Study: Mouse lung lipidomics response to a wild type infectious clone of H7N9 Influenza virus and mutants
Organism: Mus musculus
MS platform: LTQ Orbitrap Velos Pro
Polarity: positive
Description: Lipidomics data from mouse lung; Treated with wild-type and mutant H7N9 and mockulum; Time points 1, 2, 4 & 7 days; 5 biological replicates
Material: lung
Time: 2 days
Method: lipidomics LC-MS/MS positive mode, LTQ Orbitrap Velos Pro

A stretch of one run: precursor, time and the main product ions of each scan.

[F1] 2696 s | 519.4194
mz	int
123.0024	8
163.0258	8
221.0717	5
269.1184	5
280.8914	37
297.1125	7
327.2424	5
341.2164	6
415.0776	35
416.1002	9
417.1944	5
420.3840	5
429.0930	18
431.2442	6
445.3289	12
456.3350	15
459.3201	16
460.4707	5
461.3878	21
473.4030	10
474.3728	60
475.1735	9
478.4056	12
483.3713	12
500.4782	48
501.5445	100
502.3189	33
503.2119	37

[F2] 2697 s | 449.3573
mz	int
99.1088	18
100.0635	11
141.0404	71
142.0711	48
143.0710	12
148.9395	12
150.0271	10
150.9926	5
289.0654	38
290.1247	86
291.1281	100
307.2723	5
308.1736	15
309.1774	21
404.2726	7
430.1288	5
431.3305	17
432.3427	4
433.1186	5

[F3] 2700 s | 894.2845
mz	int
207.0721	10
236.9828	67
266.9692	24
281.0406	23
282.9191	27
311.0377	19
341.0112	28
355.0032	100
371.0442	82
384.9866	9
428.9838	64
445.0901	54
446.9434	8
503.1678	42
519.0142	9
535.1053	8
577.2906	13
611.5323	51
612.5175	27
633.4883	27
634.5792	25
651.6232	10
709.6681	16
799.1071	14
815.2585	8
830.9110	25
834.4584	8
876.5927	14

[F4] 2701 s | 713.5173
mz	int
154.9949	23
210.9977	26
239.1394	5
247.2195	12
263.2136	4
265.2350	47
285.3268	8
297.1444	5
303.2469	27
321.2673	11
375.2571	55
393.2184	64
401.3244	12
419.2532	20
431.3282	6
449.3481	27
457.2657	13
475.3066	18
503.8865	4
505.2098	6
506.2047	9
572.4783	5
577.5667	100
578.5656	13
615.6935	7
655.4658	6
695.6117	15
696.4937	4

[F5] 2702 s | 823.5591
mz	int
95.0835	3
104.1073	13
120.9662	18
141.8409	3
146.9819	5
184.0730	52
185.0769	8
206.0532	5
222.0137	84
223.0170	8
305.9809	100
408.0172	4
602.5195	13
624.5039	5
646.4442	7
669.4540	4
702.3163	4

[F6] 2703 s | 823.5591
mz	int
184.0782	11
222.0125	51
223.0071	9
305.9333	89
307.0092	11
341.3455	10
385.2970	11
565.1113	7
602.6769	11
624.5825	12
628.9717	7
638.6038	38
651.6097	17
688.6257	7
691.6313	13
705.6069	14
721.5728	20
722.4667	36
738.4701	10
760.5603	8
763.6967	16
764.6073	30
765.4308	8
778.6733	24
787.7881	20
805.0071	14
805.7219	100
806.6062	29

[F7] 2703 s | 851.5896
mz	int
91.0533	5
93.0699	4
95.0859	5
102.0550	100
119.0847	4
121.1011	5
134.8828	3
144.1852	3
184.0711	6
243.9953	43
244.9988	4
279.2688	13
284.0265	7
285.0334	3
288.0378	4
457.1476	3
523.2572	5
541.9791	4
713.6662	4
750.4466	8
819.4722	31

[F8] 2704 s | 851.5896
mz	int
324.2407	31
385.2499	18
496.2897	7
566.2703	29
607.5033	100
806.5255	26

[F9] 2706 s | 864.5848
mz	int
258.1455	21
355.1201	6
415.0418	8
566.2697	7
577.3367	8
579.2521	8
591.8141	8
601.5660	15
607.6075	33
653.2198	9
679.6057	100
723.5938	12
724.6201	20
725.5641	7
763.7003	13
766.6073	7
777.5432	32
779.6135	7
801.1263	61
801.8579	8
804.6293	10
805.8099	6
806.7065	6
820.4199	7
829.6740	8
832.5280	31
846.7074	19
847.5946	9

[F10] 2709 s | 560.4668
mz	int
171.1180	5
197.2028	3
289.2135	7
341.0726	3
359.2290	4
403.3460	3
420.1896	5
428.4865	6
437.2054	3
447.3064	3
450.8898	8
460.4647	3
461.3412	100
462.5271	11
479.2199	6
497.2576	23
499.4809	5
500.2943	7
501.3368	3
502.2540	6
503.2321	3
514.0660	5
515.1458	28
516.1776	4
524.8663	4
532.6101	6
542.4209	49
543.4387	16

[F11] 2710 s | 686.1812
mz	int
149.0449	9
221.0840	6
223.0635	24
225.0430	13
239.0933	3
266.9995	4
281.0511	17
285.0096	32
299.0619	24
341.0178	16
342.0193	5
343.0156	9
355.0698	100
356.0678	3
357.0683	8
359.0281	20
360.0294	6
361.0257	15
371.1018	4
402.9830	3
429.0880	8
431.0871	5

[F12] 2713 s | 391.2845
mz	int
113.0910	32
148.9704	100
166.9965	20
260.9959	24
279.1337	100
373.3739	5

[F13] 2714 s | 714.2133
mz	int
154.9811	21
211.0275	21
265.2899	14
285.2807	9
303.3161	8
304.2697	12
355.0593	54
356.0948	46
371.0452	84
372.1574	100
373.1224	7
375.2877	28
376.2711	26
393.2247	28
394.3014	22
402.3734	9
430.1469	9
445.3480	11
450.3377	8
508.3661	8
550.1780	10
577.5702	10
578.5385	79
579.6664	25
655.3871	12
670.3926	28
696.8312	26
697.6342	18

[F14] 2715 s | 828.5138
mz	int
221.9128	64
487.2325	6
588.2247	16
607.5155	12
629.4862	13
643.5476	5
727.4309	100
728.4250	8
769.5109	4
810.5637	5

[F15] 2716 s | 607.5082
mz	int
169.0786	3
171.1172	3
184.0794	5
207.0955	3
211.1977	3
239.2456	3
265.1958	4
267.2367	5
277.3283	8
279.2613	100
281.2096	8
291.2376	5
293.1862	3
309.2794	11
413.3412	4
435.4076	4
475.5014	3
491.3572	3
503.3380	4
515.5411	9
533.4709	9
547.4413	5
549.4011	6
551.3892	9
571.5404	5
589.5656	37
590.5278	40
598.8487	3

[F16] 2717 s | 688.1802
mz	int
106.1308	5
149.0428	6
149.9308	4
223.0632	35
224.0622	9
225.0589	17
281.0507	25
282.0514	6
283.0486	10
285.0092	35
286.0100	15
287.0065	20
299.0607	28
300.0641	12
301.0593	21
311.2653	4
341.0135	9
342.0189	4
343.0134	8
355.0696	96
356.0706	51
357.0674	100
359.0285	8
360.0245	5
361.0267	12
422.7859	4
590.3719	4
645.7004	4

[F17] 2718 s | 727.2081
mz	int
95.0858	4
120.9659	6
146.9818	100
176.9934	4
184.0731	25
237.2219	4
282.3447	3
305.2390	3
421.2662	4
422.4558	3
487.2207	6
521.4575	17
522.4604	29
543.4374	28
544.4405	36
607.5682	4
629.4886	7
668.4321	10

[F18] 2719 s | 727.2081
mz	int
184.1153	4
487.2525	7
543.4918	14
544.5682	8
607.5481	4
629.5687	24
667.4747	100
668.4832	79
682.4895	14

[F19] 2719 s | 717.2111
mz	int
183.9851	100
355.1139	23
356.0646	24
357.1808	35
358.1357	30
371.0633	30
372.0306	49
373.1460	61
374.1089	54
432.2452	9
445.2287	9
446.2414	9
448.1362	8
523.3029	8
532.1870	11
559.3859	9
593.4994	12
610.3906	15
619.5026	38
640.1981	8
657.5577	21
658.6307	23
659.4630	9
672.0049	14
681.2778	8
685.4991	10
699.0178	24
699.7355	64

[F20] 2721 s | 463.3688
mz	int
85.1048	28
99.0354	37
113.1272	7
141.1174	52
142.0901	43
143.0886	14
149.0565	9
155.0537	38
156.1141	37
157.1178	7
289.0581	34
290.1075	47
291.0916	62
295.1647	7
303.0328	23
304.1263	53
305.2169	59
307.2577	12
308.1880	27
309.2309	31
322.1513	15
323.2018	23
333.1969	13
351.1291	34
400.3261	5
403.2931	9
445.3640	60
446.1077	100

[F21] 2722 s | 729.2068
mz	int
183.9925	100
185.0657	9
419.2592	3
488.3433	3
546.5405	3
630.6055	16
631.5939	6
641.4320	3
668.5476	5
669.4904	44
670.5574	23
710.9172	5
711.7264	10

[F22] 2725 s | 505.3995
mz	int
221.1680	11
222.0431	6
223.1016	5
269.2034	5
272.8208	5
281.0724	44
282.0465	19
283.0847	69
300.9123	6
341.0575	8
343.1231	16
400.8158	5
416.1549	8
416.9850	23
422.3433	5
423.2673	9
431.1611	12
442.2997	6
445.3268	9
447.1673	17
448.3616	9
458.9508	7
460.2003	100
461.2107	12
469.4022	9
487.4140	71
488.9818	31
497.3412	6

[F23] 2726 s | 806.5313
mz	int
183.9572	13
194.9682	10
281.0487	4
324.2787	4
355.0393	3
371.1753	4
373.0549	4
385.3192	5
431.1432	5
447.2016	4
491.4395	4
505.0703	8
515.5094	5
533.4805	22
589.5287	20
607.5428	100
608.4707	5
621.5620	16
625.5856	12
687.5912	8
694.5413	7
705.4318	21
719.4950	3
743.2532	13
747.4840	5
788.5470	24
789.6167	4

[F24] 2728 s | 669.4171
mz	int
311.2808	4
357.0971	3
415.1541	4
416.0949	9
430.9784	21
432.0242	68
472.8875	8
473.9707	11
484.3061	6
503.0576	22
504.0951	67
504.9979	4
506.0485	4
521.3173	8
522.0950	12
539.4386	4
545.4709	4
563.2065	29
564.1713	100
571.5262	13
588.5844	5
595.5369	3
606.4939	8
611.3491	6
613.1523	14
623.4309	3
624.4204	18
651.3856	16

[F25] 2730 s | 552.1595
mz	int
237.0230	100
503.0469	23
534.9382	24

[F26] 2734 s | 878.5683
mz	int
183.9913	100
550.3710	5
568.3549	8
634.6151	9
693.6403	6
791.5552	19
793.5880	5
833.5660	5
860.7291	6

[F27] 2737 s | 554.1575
mz	int
139.9932	3
237.0791	100
238.0793	28
239.0759	54
255.2315	4

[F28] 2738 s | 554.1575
mz	int
237.0033	100
238.0176	37
239.0377	72
491.4410	7
505.0936	40
509.4077	5
535.6673	4
536.9562	55

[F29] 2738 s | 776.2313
mz	int
184.0177	67
223.0805	6
267.0387	6
281.0413	23
297.1050	7
341.0631	6
355.0271	26
371.1122	36
387.3183	5
390.3602	5
392.2715	9
429.1023	33
445.1186	30
496.4778	6
503.1315	54
519.1259	19
522.4016	6
591.5442	35
593.5026	11
635.6431	7
652.7526	10
716.6904	8
717.5769	23
731.6952	5
740.3732	19
741.2184	100
757.7472	11
758.5934	47

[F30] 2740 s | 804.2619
mz	int
184.0021	100
267.0803	7
280.9526	18
297.0582	9
340.9713	7
355.1053	22
371.0115	32
389.0832	4
429.0562	35
444.9813	38
503.0744	57
519.1526	11
563.3101	11
564.4107	3
583.6113	5
605.6472	8
619.5370	34
620.4471	3
717.5663	4
725.0693	4
740.5420	13
741.2036	42
744.5941	7
745.5110	17
759.5894	5
785.7101	16
786.6018	20
787.5499	4

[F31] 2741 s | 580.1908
mz	int
237.0904	14
239.2280	14
240.1805	19
241.1884	25
265.2398	21
266.2828	78
267.1799	24
321.3489	15
342.1535	16
426.0976	14
448.4210	16
475.9143	33
482.5305	30
490.2130	17
499.4963	18
503.1157	26
517.3323	47
520.3801	17
521.3876	22
522.3902	26
534.6321	25
535.5628	93
544.3484	19
561.4644	25
562.4614	100
563.4185	19
564.0776	25
570.6825	18

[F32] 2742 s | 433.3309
mz	int
85.1067	29
127.0734	50
141.1100	64
149.0042	17
209.0258	3
210.9570	4
269.1447	3
275.0982	100
289.1174	85
293.1694	27
307.1514	23
319.0504	4
320.9953	36
322.9532	30
345.0130	3
370.2935	3
415.3219	11
416.3392	4

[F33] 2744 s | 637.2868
mz	int
257.0066	4
311.0632	4
313.0997	6
369.1977	12
370.1551	4
393.0522	8
449.1090	100
450.0880	21
525.1661	9
579.4610	4
581.2337	56
582.2933	4
591.5173	5
592.3839	5
618.5266	5
619.5365	6

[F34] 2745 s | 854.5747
mz	int
102.0547	3
120.9662	23
124.0366	7
184.0730	25
207.9977	3
222.0135	100
305.9811	4
487.2201	9
655.5054	6
753.4865	4
767.4582	10

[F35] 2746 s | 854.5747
mz	int
184.0276	4
221.9925	50
487.2024	5
588.2860	14
608.8309	4
609.5593	3
610.6012	8
633.5736	15
655.5938	15
669.6565	36
713.6316	3
753.5118	100
767.5162	40
768.4441	4
769.4871	4
778.8038	3
791.5072	4
794.7729	4
795.6669	9
836.6803	15
837.6786	6

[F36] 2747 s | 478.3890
mz	int
95.0852	63
96.9146	54
97.0652	76
99.0451	49
100.1121	90
108.1408	46
109.1007	65
110.0692	46
115.0756	72
123.1173	74
149.0232	100
156.1739	54
167.1498	42
169.1176	47
184.0734	78
265.1352	44
271.9028	41
431.8482	41
460.2657	41
460.3392	70

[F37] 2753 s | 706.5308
mz	int
124.9998	7
184.0733	100
185.0769	22
186.0776	10

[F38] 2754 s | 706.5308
mz	int
184.0265	100
185.0111	26
185.9792	11
688.5839	3

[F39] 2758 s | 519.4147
mz	int
133.1362	6
151.1093	10
163.1605	16
198.9931	6
237.1696	10
264.2041	9
278.1894	6
281.1848	13
297.0307	7
298.1822	7
387.3469	8
392.2642	12
415.1679	31
416.0403	17
456.3982	16
457.2844	10
461.5204	7
464.5271	11
473.3750	9
474.3915	69
475.3404	8
483.6707	10
487.7454	8
489.7882	6
500.5430	11
501.3911	100
502.8100	45
511.4741	14

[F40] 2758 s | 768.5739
mz	int
95.0856	5
109.1012	4
184.0732	4
198.9740	29
239.2369	9
313.2737	15
551.5026	100

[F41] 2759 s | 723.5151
mz	int
146.9816	14
148.9973	4
184.0730	23
185.0774	4
540.4738	100
664.4668	35

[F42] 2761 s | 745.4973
mz	int
194.8876	100
489.2352	6
551.5148	82
552.2837	4
573.4795	48
591.5551	8

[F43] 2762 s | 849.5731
mz	int
299.1494	8
356.2263	7
357.9530	6
487.0541	6
503.3194	6
505.1907	6
563.1082	6
565.2636	6
576.6805	6
578.5736	11
653.0432	6
654.1796	21
664.6656	8
745.7295	6
748.5177	7
758.8694	6
761.6345	6
763.7543	6
767.5146	100
768.4719	9
786.2914	9
789.6628	21
790.7582	6
791.6185	11
804.0311	9
804.8461	9
831.7037	19
832.7885	11

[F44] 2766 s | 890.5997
mz	int
240.0421	12
258.0410	78
487.2523	11
523.3894	11
584.5469	11
585.4575	20
591.6158	20
606.2646	13
624.3387	12
627.6514	29
633.5702	100
634.3998	14
648.5422	14
705.7289	70
749.9012	15
750.7050	12
760.5822	20
789.6741	69
801.6552	13
803.6290	18
809.7144	12
814.5732	13
827.5476	27
832.1100	14
832.7853	22
855.7101	24
872.6042	89
873.4956	18

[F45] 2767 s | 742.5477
mz	int
184.0623	32
293.0363	3
341.2578	3
559.6048	3
563.3268	4
565.5284	4
577.3254	4
599.3893	4
601.5011	58
641.4495	4
643.5208	3
644.5524	9
648.5836	4
649.5172	12
661.5742	4
679.3293	14
683.4370	46
684.5155	7
696.5109	14
697.5176	100
698.7146	6
699.4937	3
707.4657	3
724.5718	25
725.5349	10

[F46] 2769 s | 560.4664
mz	int
185.1274	5
276.1801	4
284.9364	4
293.2640	4
361.4083	7
362.1609	5
370.2994	5
379.3495	5
388.2866	5
397.4687	6
417.4579	4
419.3271	5
428.3566	5
430.4641	6
461.3909	100
479.5077	13
486.4010	5
497.3263	36
500.3788	9
502.4077	5
515.3729	37
518.3696	5
525.4443	4
528.2366	5
542.5000	60
543.4419	21
551.0953	4
560.4601	40

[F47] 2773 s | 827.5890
mz	int
95.0857	4
102.0551	100
121.1012	4
184.0732	6
279.2681	11
324.2897	5

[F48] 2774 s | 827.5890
mz	int
324.2615	28
361.2320	16
441.2139	3
496.2459	6
542.2570	34
583.5099	100
584.1757	3
767.4961	5
768.4680	4
782.5266	31
809.5413	5

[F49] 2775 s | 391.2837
mz	int
113.0869	38
148.9273	100
166.9214	23
260.9988	22
279.0753	97
373.3045	10

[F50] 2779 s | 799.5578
mz	int
106.8918	7
119.1583	6
123.8549	8
164.9125	6
167.7969	9
176.8578	7
181.1189	7
184.0729	100
185.0775	11
193.0378	14
219.1743	19
307.2943	6
363.1779	12
531.0219	7
551.4971	11
552.5073	25
606.7058	7
712.3749	6
741.3031	6

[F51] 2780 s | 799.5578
mz	int
183.9755	12
363.2853	9
461.4449	12
462.3372	7
504.9685	7
525.4329	9
530.2805	9
539.0322	9
551.6548	22
552.6069	100
559.4031	8
581.4268	35
585.6613	10
607.6920	8
614.7125	21
627.6561	11
669.6461	8
704.0911	7
723.5619	10
725.5223	12
739.6130	9
740.5558	10
741.4631	18
743.4968	65
756.7059	10
767.4720	8
781.6877	53
782.6147	21
